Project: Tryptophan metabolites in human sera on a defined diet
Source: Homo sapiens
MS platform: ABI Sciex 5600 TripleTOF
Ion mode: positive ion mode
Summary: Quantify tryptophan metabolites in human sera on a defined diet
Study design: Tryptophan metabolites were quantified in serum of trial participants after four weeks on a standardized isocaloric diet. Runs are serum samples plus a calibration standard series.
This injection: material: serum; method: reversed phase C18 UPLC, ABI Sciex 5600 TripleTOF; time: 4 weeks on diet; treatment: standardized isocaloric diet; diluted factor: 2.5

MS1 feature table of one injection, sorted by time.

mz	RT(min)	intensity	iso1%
395.313	14.87	1.2e2	-
395.287	14.91	4.3e2	-
95.092	14.91	2.9e2	-
227.225	14.91	1.8e2	-
406.888	14.91	8.1e1	-
283.256	14.95	4.0e2	-
487.354	14.95	3.2e2	51
393.343	14.95	2.7e2	-
410.312	14.95	2.1e2	-
498.720	14.95	1.6e2	-
343.232	14.95	1.6e2	-
300.177	14.95	1.5e2	-
469.408	14.95	1.4e2	-
467.380	14.95	1.3e2	-
414.821	14.95	1.2e2	-
424.318	14.95	1.1e2	-
484.046	14.95	1.0e2	-
418.298	14.95	9.0e1	-
447.434	14.95	8.8e1	-
273.195	14.95	7.1e1	-
222.169	14.99	5.5e2	-
163.127	14.99	4.8e2	-
471.376	14.99	4.6e2	41
93.077	14.99	3.4e2	-
91.061	14.99	3.3e2	-
485.364	14.99	3.3e2	76
135.128	14.99	2.5e2	-
336.317	14.99	2.2e2	30
153.140	14.99	2.1e2	-
407.286	14.99	2.1e2	-
123.127	14.99	1.9e2	-
147.130	14.99	1.6e2	-
296.292	14.99	1.4e2	-
327.286	14.99	1.4e2	-
121.111	14.99	1.1e2	-
387.801	14.99	9.3e1	-
123.091	14.99	6.8e1	-
255.222	14.99	5.7e1	-
422.811	15.03	4.5e2	61
324.325	15.03	4.0e2	-
463.394	15.03	3.9e2	-
294.274	15.03	2.5e2	-
323.293	15.03	2.3e2	-
460.387	15.03	2.0e2	75
420.298	15.03	1.9e2	-
336.314	15.03	1.6e2	41
421.381	15.03	1.3e2	-
449.417	15.03	1.1e2	-
341.309	15.03	1.0e2	-
351.216	15.03	8.6e1	-
178.177	15.03	8.3e1	-
311.184	15.03	7.3e1	-
479.892	15.07	3.9e2	66
423.394	15.07	1.8e2	-
468.901	15.07	1.4e2	-
483.710	15.07	1.4e2	-
399.311	15.07	1.4e2	-
424.822	15.07	1.2e2	-
465.406	15.07	1.1e2	-
188.071	15.07	8.7e1	-
251.154	15.07	6.1e1	-
280.264	15.07	6.0e1	-
185.133	15.10	3.3e2	-
477.413	15.10	2.8e2	-
305.190	15.10	2.7e2	-
341.342	15.10	2.4e2	-
139.124	15.10	2.3e2	-
361.207	15.10	2.1e2	-
297.274	15.10	2.1e2	-
429.364	15.10	2.1e2	-
378.872	15.10	1.7e2	-
397.421	15.10	1.5e2	-
343.235	15.10	1.2e2	-
149.109	15.10	1.1e2	-
491.387	15.10	9.2e1	-
449.364	15.14	2.7e2	41
403.824	15.14	1.7e2	-
236.193	15.14	1.4e2	-
221.175	15.14	1.3e2	-
419.798	15.14	1.2e2	-
469.030	15.14	1.2e2	-
92.044	15.14	9.4e1	-
158.977	15.14	5.0e1	-
461.368	15.18	4.2e2	-
441.334	15.18	3.4e2	-
457.875	15.18	3.1e2	51
456.007	15.18	2.5e2	69
402.816	15.18	2.1e2	75
469.370	15.18	1.8e2	-
436.391	15.18	1.7e2	-
331.262	15.18	1.5e2	-
295.258	15.18	1.1e2	-
438.370	15.18	1.0e2	-
355.147	15.18	6.5e1	-
383.332	15.22	1.3e2	-
111.089	15.22	1.1e2	-
386.372	15.22	1.0e2	-
454.355	15.22	9.9e1	-
371.861	15.22	4.8e1	-
401.336	15.26	4.7e2	-
